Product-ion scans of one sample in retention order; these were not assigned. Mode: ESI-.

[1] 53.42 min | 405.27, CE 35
strong, >25%: m/z 359.22
medium, 5-25%: m/z 309.04 341.40 361.12 369.63 370.24 387.35 396.90
weak, <5%: m/z 201.08 337.16

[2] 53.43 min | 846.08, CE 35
strong, >25%: m/z 515.43 549.91 579.38 625.57 761.54 768.11 816.53 818.76 825.50 828.16 828.79 831.39
medium, 5-25%: m/z 800.11 827.53

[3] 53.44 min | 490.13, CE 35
strong, >25%: m/z 454.33
medium, 5-25%: m/z 381.82 443.12 444.08
weak, <5%: m/z 341.06 458.01 471.62

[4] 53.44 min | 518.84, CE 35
strong, >25%: m/z 422.79 446.51 456.40 472.48 482.25 498.32 500.38 501.46
medium, 5-25%: m/z 316.88 331.49 434.01 475.65 481.59 491.17

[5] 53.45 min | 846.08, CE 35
strong, >25%: m/z 750.26 765.19 770.78 782.77 806.62 826.41 828.90
medium, 5-25%: m/z 779.02 822.69

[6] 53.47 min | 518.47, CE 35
strong, >25%: m/z 482.17
medium, 5-25%: m/z 227.73 369.88 445.03 446.86 456.91 472.26 473.10 473.76 474.71 483.54 495.50 499.88 501.00

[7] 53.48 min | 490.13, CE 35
strong, >25%: m/z 454.29
medium, 5-25%: m/z 443.46 444.30
weak, <5%: m/z 200.80 342.26 445.52 446.97 452.25 462.56 466.68 469.25 480.57

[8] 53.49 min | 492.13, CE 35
strong, >25%: m/z 445.33 454.21 456.33
medium, 5-25%: m/z 438.47 446.16 447.79 455.33 473.83 474.65
weak, <5%: m/z 203.99 396.12 407.04 427.62 469.58

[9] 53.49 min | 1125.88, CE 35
strong, >25%: m/z 790.73 1025.47

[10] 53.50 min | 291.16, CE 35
strong, >25%: m/z 273.18
medium, 5-25%: m/z 213.22 223.02 229.28 245.07 247.04 255.08 257.06 285.46
weak, <5%: m/z 209.03

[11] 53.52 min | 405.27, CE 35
strong, >25%: m/z 359.28
medium, 5-25%: m/z 309.04 341.34 387.10 387.94 389.77
weak, <5%: m/z 217.00 261.07 307.01 351.57 369.51

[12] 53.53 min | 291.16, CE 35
strong, >25%: m/z 273.18
medium, 5-25%: m/z 213.24 229.33 231.10 255.21
weak, <5%: m/z 207.22 245.12 247.57 263.19

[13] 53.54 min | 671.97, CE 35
strong, >25%: m/z 576.34 587.99 625.46 627.68 653.82 661.97 671.68
medium, 5-25%: m/z 542.13 571.50 589.04 626.22 630.30 662.67

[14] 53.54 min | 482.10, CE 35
strong, >25%: m/z 334.34 347.29 415.12 435.11 436.05 438.08 446.22 446.86 455.46 463.18 464.19
medium, 5-25%: m/z 245.19 387.25 418.10

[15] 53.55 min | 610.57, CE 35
strong, >25%: m/z 279.87 302.13 503.54 564.03 566.78 592.29 592.95
medium, 5-25%: m/z 398.13 465.36 514.18 518.29 536.81 596.29 610.70

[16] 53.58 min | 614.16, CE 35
strong, >25%: m/z 320.26 531.84 542.16 568.22 569.00 569.90 578.15 578.87 581.88 585.69 591.56 596.16 597.34
medium, 5-25%: m/z 570.97

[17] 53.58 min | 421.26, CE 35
strong, >25%: m/z 325.11 357.37 375.11 378.06 383.20 385.25 400.61 403.11
medium, 5-25%: m/z 293.35 350.04 360.40 375.94 376.89 404.41

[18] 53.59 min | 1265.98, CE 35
strong, >25%: m/z 1006.29 1106.25
medium, 5-25%: m/z 1195.19

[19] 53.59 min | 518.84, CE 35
strong, >25%: m/z 456.25 472.29 480.26 482.13
medium, 5-25%: m/z 314.93 402.43 407.37 431.16 446.44 454.16 455.34 460.32 473.26 518.79

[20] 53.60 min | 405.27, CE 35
strong, >25%: m/z 359.24
medium, 5-25%: m/z 271.10 320.07 341.40 358.41 361.39 370.24 382.26 387.23 395.88
weak, <5%: m/z 269.36 334.07 335.12 388.18

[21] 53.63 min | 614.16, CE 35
strong, >25%: m/z 343.02 497.33 554.65 567.93 595.78 606.53 614.47
medium, 5-25%: m/z 238.52 359.25 515.06 529.39 569.83 583.35 590.81

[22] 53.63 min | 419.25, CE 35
strong, >25%: m/z 355.09 373.23 401.01
medium, 5-25%: m/z 271.46 285.39 335.18 351.02 360.36 375.02 380.88 384.15 401.99 410.26 411.08

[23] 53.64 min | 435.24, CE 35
strong, >25%: m/z 339.05 366.94 388.82 389.43 400.14 408.11 416.90
medium, 5-25%: m/z 289.14 309.24 321.34 335.54 371.01 382.25 418.02

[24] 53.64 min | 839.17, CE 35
strong, >25%: m/z 751.37 781.50 792.05 793.37 794.07 795.91 806.78 821.10 822.07 824.77 829.71
medium, 5-25%: m/z 354.19 719.04 770.84

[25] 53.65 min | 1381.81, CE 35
strong, >25%: m/z 1363.64
medium, 5-25%: m/z 1345.80 1362.06

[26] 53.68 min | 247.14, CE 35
strong, >25%: m/z 229.18

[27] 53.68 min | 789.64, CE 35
strong, >25%: m/z 554.81 608.30 743.36 766.39 789.56
medium, 5-25%: m/z 416.99 586.55 731.41 770.94 771.82

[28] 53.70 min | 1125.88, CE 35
strong, >25%: m/z 1010.64 1081.42 1106.18 1116.40 1119.37

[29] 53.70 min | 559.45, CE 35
strong, >25%: m/z 502.44 513.09 541.20
medium, 5-25%: m/z 452.82 463.39 491.83 500.27 504.99 513.79 523.01 531.92 538.74 542.46 551.17

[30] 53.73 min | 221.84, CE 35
strong, >25%: m/z 203.74
medium, 5-25%: m/z 205.22
weak, <5%: m/z 174.88 178.90 221.86

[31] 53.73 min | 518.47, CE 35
strong, >25%: m/z 482.43 500.07
medium, 5-25%: m/z 378.43 438.25 450.18 455.57 472.12 475.57 480.34 481.80 483.64 496.11 500.91
weak, <5%: m/z 428.20

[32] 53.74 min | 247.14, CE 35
strong, >25%: m/z 229.18

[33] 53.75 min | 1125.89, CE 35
strong, >25%: m/z 1056.75 1089.62 1097.31 1116.62
medium, 5-25%: m/z 1107.20

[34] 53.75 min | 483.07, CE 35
strong, >25%: m/z 383.37 437.06 439.53 451.35 463.48 464.94
medium, 5-25%: m/z 385.45 393.26 393.99 420.09 424.06 446.54 460.06 473.31

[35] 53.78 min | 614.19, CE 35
strong, >25%: m/z 469.98 497.62 523.93 529.66 567.94 579.13 595.74 596.56 597.18 604.60 605.44
medium, 5-25%: m/z 517.95 528.49 569.19

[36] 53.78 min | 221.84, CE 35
strong, >25%: m/z 203.74
medium, 5-25%: m/z 147.79 177.07 205.09
weak, <5%: m/z 178.15

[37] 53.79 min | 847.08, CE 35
strong, >25%: m/z 486.84 572.43 740.79 779.05 847.09
medium, 5-25%: m/z 785.85 788.22 831.27

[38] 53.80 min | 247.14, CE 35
strong, >25%: m/z 229.15

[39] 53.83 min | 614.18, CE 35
strong, >25%: m/z 213.06 460.08 497.37 512.63 516.38 537.01 549.51 568.02 570.39 571.04 573.21 596.18 597.25 604.90

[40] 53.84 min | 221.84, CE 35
strong, >25%: m/z 203.88
medium, 5-25%: m/z 137.12 177.10 178.06 201.00 205.16 221.83
weak, <5%: m/z 121.30

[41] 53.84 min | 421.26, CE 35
strong, >25%: m/z 313.22 357.48 375.13 386.16 403.04
medium, 5-25%: m/z 263.10 338.46 339.15 343.29 358.22 376.94 378.10 385.27 403.92

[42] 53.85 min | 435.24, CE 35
strong, >25%: m/z 389.21
medium, 5-25%: m/z 305.68 339.03 357.11 361.47 371.23 389.97 390.92 399.27 408.31 415.38 416.70 420.56 426.94

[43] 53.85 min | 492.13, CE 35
strong, >25%: m/z 445.42 456.21
medium, 5-25%: m/z 406.89 411.26 446.39 453.86 454.48 455.24 482.37

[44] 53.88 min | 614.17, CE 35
strong, >25%: m/z 284.19 288.47 296.12 300.20 453.38 497.39 517.67 539.76 552.96 568.20 586.87 595.41 596.12
medium, 5-25%: m/z 457.62

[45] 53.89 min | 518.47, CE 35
strong, >25%: m/z 403.16 412.20 446.47 450.01 472.52 473.54 474.85 482.26 495.67 499.33 499.93 500.82 503.46
medium, 5-25%: m/z 376.33

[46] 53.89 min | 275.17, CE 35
strong, >25%: m/z 257.26
weak, <5%: m/z 230.93

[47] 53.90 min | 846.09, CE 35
strong, >25%: m/z 664.57 763.91 818.32 827.57 828.37 830.62 839.62
medium, 5-25%: m/z 739.60 740.46 800.01 801.86

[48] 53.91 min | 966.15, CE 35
strong, >25%: m/z 805.99 924.29
medium, 5-25%: m/z 893.66 905.05 908.28 929.84 950.70
weak, <5%: m/z 948.60

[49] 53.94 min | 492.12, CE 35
strong, >25%: m/z 445.45 454.28 456.33
medium, 5-25%: m/z 236.00 407.24 410.15 446.31 448.02 455.27 473.88
weak, <5%: m/z 333.28 463.52 473.21 491.91

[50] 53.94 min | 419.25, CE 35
strong, >25%: m/z 373.21 375.56 400.92
medium, 5-25%: m/z 133.03 249.04 355.15 356.15 361.39 383.26 383.91 384.53 401.78 403.21 410.93

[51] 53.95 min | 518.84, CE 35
strong, >25%: m/z 389.11 456.48 472.20 473.23 483.32 488.62 501.17
medium, 5-25%: m/z 321.13 402.62 411.55 446.32 454.38 455.34 476.00

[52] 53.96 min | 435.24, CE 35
strong, >25%: m/z 288.99 388.97 389.97 400.16 416.97
medium, 5-25%: m/z 190.93 247.09 284.72 346.99 375.06 391.68 398.12 399.34 435.08

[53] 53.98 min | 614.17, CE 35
strong, >25%: m/z 568.01 596.10
medium, 5-25%: m/z 241.20 263.98 473.12 512.19 532.41 546.24 558.58 568.86 577.52 582.98 585.97 597.11

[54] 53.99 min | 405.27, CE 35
strong, >25%: m/z 359.22
medium, 5-25%: m/z 308.93 341.22 361.12 369.98 386.96
weak, <5%: m/z 347.24 360.06 383.60

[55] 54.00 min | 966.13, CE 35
strong, >25%: m/z 806.06
medium, 5-25%: m/z 873.25 905.07 919.64 948.16

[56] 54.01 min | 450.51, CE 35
strong, >25%: m/z 404.14 406.77 412.31 414.11 422.26 431.64 433.02
medium, 5-25%: m/z 290.36 322.32 389.24 394.46 405.90 427.53 441.21

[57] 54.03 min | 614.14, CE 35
strong, >25%: m/z 303.96 412.21 557.36 568.10 568.88 577.85 583.24 595.11 596.19 604.85 605.86
medium, 5-25%: m/z 523.70 542.20 552.10

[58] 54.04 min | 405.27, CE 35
strong, >25%: m/z 341.33 359.31
medium, 5-25%: m/z 243.04 358.60 361.34 367.13 369.27 370.03 387.24
weak, <5%: m/z 315.05 330.98 336.76 337.99 347.15

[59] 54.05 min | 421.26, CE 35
strong, >25%: m/z 339.29 357.28 375.23 403.12
medium, 5-25%: m/z 307.47 311.97 325.28 331.07 335.16 341.77 353.14 358.57 385.06 386.29

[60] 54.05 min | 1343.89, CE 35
strong, >25%: m/z 1114.03

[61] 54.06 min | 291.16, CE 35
strong, >25%: m/z 273.16
medium, 5-25%: m/z 213.04 228.98 247.24 255.09
weak, <5%: m/z 195.08 245.08 257.23

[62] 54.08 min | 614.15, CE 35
strong, >25%: m/z 247.14 445.35 455.82 513.12 518.40 546.09 552.28 567.66 568.63 569.28 571.30 578.12 581.55 595.97

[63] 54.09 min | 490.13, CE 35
strong, >25%: m/z 454.32
medium, 5-25%: m/z 421.83 443.56 471.11 472.44
weak, <5%: m/z 243.91 405.23 481.29

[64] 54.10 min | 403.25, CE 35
strong, >25%: m/z 339.45 357.27 385.25
medium, 5-25%: m/z 185.21 261.13 272.93 307.38 311.06 317.20 335.13 359.32 367.44 368.82 375.35

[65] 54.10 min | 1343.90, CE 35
strong, >25%: m/z 1014.28 1335.82

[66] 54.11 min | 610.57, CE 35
strong, >25%: m/z 384.59 449.75 511.45 515.08 521.91 536.28 538.51 547.88 566.81 573.93 575.42 582.27 591.78 602.04

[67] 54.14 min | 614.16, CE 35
strong, >25%: m/z 313.26 530.01 541.10 546.21 567.74 588.04 590.92 599.31
medium, 5-25%: m/z 522.26 528.89 595.52 597.22 607.32

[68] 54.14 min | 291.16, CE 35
strong, >25%: m/z 273.13
medium, 5-25%: m/z 229.23 244.99 255.10

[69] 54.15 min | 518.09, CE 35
strong, >25%: m/z 339.27 391.12 430.03 455.18 463.18 472.20 473.29 482.15 488.98 500.34
medium, 5-25%: m/z 333.22 405.21 454.00 509.12

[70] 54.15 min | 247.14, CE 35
strong, >25%: m/z 229.18

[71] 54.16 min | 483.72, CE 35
strong, >25%: m/z 410.19 422.06 429.32 439.79 447.25 465.23 465.99
medium, 5-25%: m/z 238.29 350.11 387.13 393.93 415.97 438.19 439.13

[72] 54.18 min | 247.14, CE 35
strong, >25%: m/z 229.20

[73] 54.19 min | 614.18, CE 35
strong, >25%: m/z 517.58 521.91 568.25 569.88 587.68 595.98 597.65
medium, 5-25%: m/z 453.24 518.92 549.96 556.03 557.42 570.89 605.67

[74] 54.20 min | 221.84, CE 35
strong, >25%: m/z 203.89
medium, 5-25%: m/z 221.97

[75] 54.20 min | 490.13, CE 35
strong, >25%: m/z 454.43
medium, 5-25%: m/z 405.14 443.90 453.79 471.47 472.15 472.80
weak, <5%: m/z 366.79 417.89 451.28 462.84 467.42

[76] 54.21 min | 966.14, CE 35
strong, >25%: m/z 806.32 858.01 871.79 951.56

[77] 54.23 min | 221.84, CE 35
strong, >25%: m/z 203.86
medium, 5-25%: m/z 176.97 205.05 221.88
weak, <5%: m/z 175.98 183.94

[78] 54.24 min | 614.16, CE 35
strong, >25%: m/z 567.81 596.19 604.50 614.45
medium, 5-25%: m/z 467.08 469.12 497.72 528.81 570.55 593.93 595.39 597.75 599.91
weak, <5%: m/z 517.97

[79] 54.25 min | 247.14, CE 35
strong, >25%: m/z 229.12
weak, <5%: m/z 184.14

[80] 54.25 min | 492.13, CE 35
strong, >25%: m/z 445.39 454.27 455.35 456.40
medium, 5-25%: m/z 234.08 407.19 446.51 460.10 473.75
weak, <5%: m/z 235.18 336.85 404.14 429.99

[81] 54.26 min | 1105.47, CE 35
strong, >25%: m/z 544.16 894.10 1085.82 1097.27
medium, 5-25%: m/z 1066.14

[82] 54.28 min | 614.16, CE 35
strong, >25%: m/z 272.80 402.14 519.30 537.54 552.47 568.25 568.97 583.31 595.79 596.48 597.17 614.39
medium, 5-25%: m/z 478.05 579.02

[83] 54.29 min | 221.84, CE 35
strong, >25%: m/z 203.90
medium, 5-25%: m/z 176.93 178.01 221.70

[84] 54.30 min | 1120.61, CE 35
strong, >25%: m/z 970.00 1062.43 1083.24 1084.12 1110.91

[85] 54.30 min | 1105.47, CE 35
strong, >25%: m/z 1086.16
medium, 5-25%: m/z 1086.91

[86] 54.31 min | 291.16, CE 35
strong, >25%: m/z 273.07
medium, 5-25%: m/z 213.05 229.28 245.06 247.09
weak, <5%: m/z 255.22 270.95

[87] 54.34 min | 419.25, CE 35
strong, >25%: m/z 355.36 373.20 384.17 401.16 401.96
medium, 5-25%: m/z 289.32 290.49 341.40 348.13 359.12 376.47 392.43 402.95 410.26

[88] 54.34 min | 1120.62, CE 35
strong, >25%: m/z 1014.55
medium, 5-25%: m/z 1076.26 1103.09

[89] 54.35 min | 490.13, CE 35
strong, >25%: m/z 454.24
medium, 5-25%: m/z 443.60 444.46 466.52 471.89 481.07
weak, <5%: m/z 324.11 342.31 422.91 428.73

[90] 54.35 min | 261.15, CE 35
strong, >25%: m/z 243.13
weak, <5%: m/z 245.10

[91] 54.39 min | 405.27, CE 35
strong, >25%: m/z 359.22
medium, 5-25%: m/z 307.20 309.09 341.36 361.23 368.91 370.02 376.89 386.96
weak, <5%: m/z 233.81

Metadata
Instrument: LTQ-FT (Thermo Fisher Scientific)
Sample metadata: blank injection
Dataset: LC-MS analysis of parsley
